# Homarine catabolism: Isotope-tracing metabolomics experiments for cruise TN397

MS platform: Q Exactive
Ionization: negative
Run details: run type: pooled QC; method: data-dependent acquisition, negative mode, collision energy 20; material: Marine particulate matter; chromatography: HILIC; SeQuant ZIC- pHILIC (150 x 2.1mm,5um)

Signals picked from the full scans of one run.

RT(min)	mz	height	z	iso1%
20.34	122.035	2.3e5	-	-
20.34	107.043	1.6e5	-	-
20.35	136.939	1.3e5	-	-
20.35	93.033	1.6e5	-	-
20.36	75.993	3.1e5	-	-
20.37	61.016	5.3e5	1	3
20.37	122.035	1.8e5	-	-
20.37	61.017	5.4e5	1	3
20.38	132.056	3.8e5	-	-
20.40	98.966	3.7e5	-	-
20.40	82.040	3.2e5	-	-
20.40	80.964	3.2e5	-	-
20.40	107.024	1.8e5	-	-
20.40	82.029	3.5e5	-	-
20.40	122.035	2.4e5	1	9
20.40	90.009	2.0e5	-	-
20.42	61.016	4.6e5	-	-
20.42	132.056	4.4e5	-	-
20.42	105.045	2.5e5	-	-
20.44	81.045	2.8e5	-	-
20.45	132.056	4.4e5	-	-
20.45	87.008	1.4e5	-	-
20.46	122.035	2.4e5	-	-
20.46	61.001	2.2e5	-	-
20.46	87.044	1.8e5	-	-
20.47	61.017	7.0e5	1	3
20.48	80.964	3.2e5	-	-
20.49	81.045	2.9e5	-	-
20.51	82.040	3.7e5	-	-
20.51	81.045	2.8e5	-	-
20.51	122.035	2.6e5	-	-
20.51	90.009	1.6e5	-	-
20.54	132.056	4.4e5	-	-
20.54	61.001	1.3e5	-	-
20.54	105.045	2.7e5	-	-
20.54	122.035	2.3e5	-	-
20.55	132.056	4.0e5	-	-
20.55	81.045	3.3e5	-	-
20.55	61.115	1.4e5	-	-
20.56	123.055	2.1e5	-	-
